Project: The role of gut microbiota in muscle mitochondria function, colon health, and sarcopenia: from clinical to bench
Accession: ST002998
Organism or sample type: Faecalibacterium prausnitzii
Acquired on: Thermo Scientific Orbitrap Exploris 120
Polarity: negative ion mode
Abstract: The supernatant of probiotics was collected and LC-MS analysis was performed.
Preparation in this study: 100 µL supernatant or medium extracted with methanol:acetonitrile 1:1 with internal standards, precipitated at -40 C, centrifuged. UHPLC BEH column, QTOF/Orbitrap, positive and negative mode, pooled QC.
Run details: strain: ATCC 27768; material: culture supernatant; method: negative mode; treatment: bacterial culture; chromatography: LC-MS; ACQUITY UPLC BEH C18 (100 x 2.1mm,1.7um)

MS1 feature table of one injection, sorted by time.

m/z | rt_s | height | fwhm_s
95.0 | 221 | 5.4e5 | 3
264.1 | 221 | 4.6e5 | 3
281.1 | 221 | 4.4e5 | 3
580.3 | 221 | 4.1e5 | 3
382.2 | 221 | 4.0e5 | 6
521.2 | 221 | 3.9e5 | 3
497.2 | 221 | 3.7e5 | 4
186.0 | 221 | 3.4e5 | 5
283.3 | 221 | 3.1e5 | 7
364.1 | 221 | 2.8e5 | 5
184.1 | 221 | 2.8e5 | 3
146.0 | 221 | 2.5e5 | 13
749.3 | 221 | 2.4e5 | 3
136.1 | 221 | 2.4e5 | 4
478.2 | 221 | 2.3e5 | 5
274.1 | 221 | 2.0e5 | 5
852.4 | 221 | 1.9e5 | 4
1092.1 | 221 | 1.8e5 | 5
72.0 | 221 | 1.6e5 | 4
759.3 | 221 | 1.6e5 | 3
109.0 | 221 | 1.4e5 | 5
400.2 | 221 | 1.3e5 | 4
372.2 | 221 | 1.3e5 | 3
1077.1 | 221 | 1.2e5 | 3
832.4 | 221 | 1.2e5 | 7
373.2 | 222 | 2.3e6 | 6
302.1 | 222 | 2.2e6 | 9
176.1 | 222 | 2.1e6 | 3
419.7 | 222 | 1.1e6 | 3
227.1 | 222 | 9.4e5 | 3
840.4 | 222 | 9.0e5 | 3
309.1 | 222 | 7.2e5 | 3
504.2 | 222 | 5.5e5 | 3
465.2 | 222 | 5.2e5 | 3
498.2 | 222 | 5.0e5 | 3
305.1 | 222 | 4.7e5 | 3
330.1 | 222 | 4.5e5 | 3
656.3 | 222 | 4.1e5 | 3
492.2 | 222 | 4.1e5 | 5
426.7 | 222 | 4.0e5 | 3
582.3 | 222 | 3.9e5 | 5
488.2 | 222 | 3.8e5 | 6
535.2 | 222 | 3.2e5 | 3
206.1 | 222 | 2.9e5 | 2
736.3 | 222 | 2.7e5 | 3
836.5 | 222 | 2.6e5 | 3
497.7 | 222 | 2.5e5 | 5
185.1 | 222 | 2.3e5 | 5
367.7 | 222 | 2.2e5 | 3
425.7 | 222 | 2.1e5 | 3
437.1 | 222 | 1.9e5 | 5
71.1 | 222 | 1.9e5 | 3
110.1 | 222 | 1.6e5 | 5
867.9 | 222 | 1.5e5 | 7
868.4 | 222 | 1.5e5 | 7
595.3 | 222 | 2.0e6 | 3
230.1 | 222 | 1.4e6 | 3
853.4 | 222 | 1.4e6 | 3
413.2 | 222 | 8.8e5 | 4
262.1 | 222 | 8.8e5 | 13
297.1 | 222 | 8.7e5 | 3
289.1 | 222 | 7.7e5 | 3
688.3 | 222 | 5.9e5 | 4
396.2 | 222 | 5.5e5 | 6
542.2 | 222 | 5.2e5 | 5
252.1 | 222 | 3.8e5 | 3
409.2 | 222 | 3.3e5 | 4
297.6 | 222 | 3.1e5 | 2
442.2 | 222 | 2.8e5 | 3
357.1 | 222 | 2.8e5 | 3
426.2 | 222 | 2.6e5 | 4
836.1 | 222 | 2.3e5 | 3
707.3 | 222 | 1.9e5 | 3
615.3 | 222 | 1.7e5 | 5
835.8 | 222 | 1.7e5 | 2
378.2 | 222 | 1.5e5 | 5
405.7 | 223 | 1.8e6 | 3
355.2 | 223 | 1.5e6 | 3
427.2 | 223 | 1.5e6 | 3
316.5 | 223 | 9.6e5 | 3
433.2 | 223 | 4.7e5 | 9
440.7 | 223 | 4.5e5 | 3
122.1 | 223 | 3.2e5 | 3
882.4 | 223 | 2.8e5 | 3
886.5 | 223 | 1.4e5 | 3
833.4 | 223 | 1.4e5 | 6
215.1 | 224 | 1.5e6 | 3
611.1 | 224 | 1.4e6 | 3
359.2 | 224 | 1.2e6 | 3
235.0 | 224 | 8.5e5 | 3
659.3 | 224 | 6.2e5 | 3
576.2 | 224 | 5.8e5 | 3
566.3 | 224 | 5.1e5 | 4
365.1 | 224 | 5.0e5 | 4
495.7 | 224 | 5.0e5 | 4
344.2 | 224 | 4.9e5 | 3
648.4 | 224 | 3.7e5 | 4
539.7 | 224 | 3.5e5 | 4
224.0 | 224 | 2.7e5 | 3
326.2 | 224 | 2.3e5 | 3
670.3 | 224 | 2.2e5 | 10
1080.5 | 224 | 2.1e5 | 3
1033.0 | 224 | 1.9e5 | 3
1033.5 | 224 | 1.9e5 | 3
420.7 | 224 | 1.6e5 | 3
622.8 | 224 | 1.6e5 | 3
741.9 | 224 | 1.4e5 | 3
828.4 | 224 | 1.2e5 | 3
523.3 | 224 | 1.2e6 | 5
418.7 | 224 | 5.2e5 | 3
371.2 | 224 | 3.9e5 | 5
171.1 | 224 | 3.6e5 | 7
648.9 | 224 | 3.2e5 | 3
923.6 | 224 | 3.2e5 | 3
205.0 | 224 | 2.1e5 | 3
831.9 | 224 | 1.5e5 | 7
443.7 | 225 | 6.9e5 | 3
204.1 | 225 | 5.9e5 | 3
510.2 | 225 | 3.4e5 | 3
771.4 | 225 | 3.3e5 | 3
375.1 | 225 | 2.6e5 | 5
673.8 | 225 | 1.8e5 | 2
726.3 | 225 | 1.7e5 | 2
689.8 | 225 | 1.2e5 | 5
360.6 | 226 | 2.6e6 | 3
444.2 | 226 | 1.6e6 | 4
234.1 | 226 | 9.4e5 | 3
361.1 | 226 | 8.6e5 | 3
568.2 | 226 | 8.2e5 | 5
345.2 | 226 | 5.9e5 | 5
503.2 | 226 | 4.7e5 | 8
554.2 | 226 | 3.9e5 | 3
501.3 | 226 | 3.6e5 | 4
430.2 | 226 | 3.4e5 | 16
768.3 | 226 | 3.1e5 | 3
199.0 | 226 | 3.1e5 | 4
673.3 | 226 | 2.1e5 | 3
397.1 | 226 | 1.6e5 | 11
888.4 | 226 | 1.3e5 | 3
439.2 | 226 | 2.6e6 | 2
550.2 | 226 | 2.2e6 | 3
588.1 | 226 | 2.0e6 | 3
121.0 | 226 | 1.4e6 | 3
202.0 | 226 | 1.0e6 | 3
419.2 | 226 | 6.8e5 | 3
82.9 | 226 | 3.2e5 | 3
891.4 | 226 | 2.3e5 | 3
564.2 | 226 | 1.4e5 | 4
415.1 | 227 | 2.4e6 | 3
355.1 | 227 | 1.4e6 | 4
657.3 | 227 | 8.0e5 | 5
661.2 | 227 | 7.1e5 | 4
170.0 | 227 | 4.3e5 | 3
322.1 | 227 | 2.5e5 | 4
256.2 | 227 | 1.1e5 | 3
215.1 | 228 | 2.9e6 | 3
115.0 | 228 | 2.2e6 | 5
514.3 | 228 | 1.3e6 | 3
305.0 | 228 | 1.1e6 | 4
611.3 | 228 | 9.3e5 | 3
374.1 | 228 | 7.3e5 | 3
629.3 | 228 | 4.5e5 | 10
262.6 | 228 | 2.7e5 | 3
626.3 | 228 | 2.9e6 | 3
639.8 | 228 | 2.7e6 | 3
640.3 | 228 | 1.9e6 | 3
186.0 | 228 | 1.3e6 | 3
299.1 | 228 | 1.3e6 | 3
235.0 | 228 | 1.3e6 | 3
527.1 | 228 | 6.9e5 | 7
598.2 | 228 | 6.7e5 | 3
142.0 | 228 | 6.0e5 | 5
734.9 | 228 | 4.1e5 | 3
484.2 | 228 | 3.9e5 | 3
528.2 | 228 | 3.9e5 | 10
735.4 | 228 | 2.7e5 | 3
652.3 | 228 | 2.6e5 | 3
674.3 | 228 | 2.2e5 | 6
733.4 | 228 | 2.1e5 | 5
358.1 | 229 | 2.7e6 | 3
129.0 | 229 | 2.5e6 | 3
496.2 | 229 | 1.3e6 | 5
273.1 | 229 | 7.7e5 | 5
1017.0 | 229 | 7.1e5 | 3
1017.5 | 229 | 7.1e5 | 6
924.0 | 229 | 3.9e5 | 3
85.0 | 229 | 3.4e5 | 8
924.5 | 229 | 2.6e5 | 4
446.2 | 229 | 2.5e5 | 10
992.4 | 229 | 2.5e5 | 4
479.2 | 229 | 2.1e5 | 4
516.2 | 230 | 2.1e6 | 3
384.1 | 230 | 1.2e6 | 5
540.2 | 230 | 1.1e6 | 3
572.3 | 230 | 8.9e5 | 3
423.1 | 230 | 7.6e5 | 5
483.1 | 230 | 7.2e5 | 5
363.1 | 230 | 6.5e5 | 7
87.0 | 230 | 6.5e5 | 7
75.9 | 230 | 4.9e5 | 4
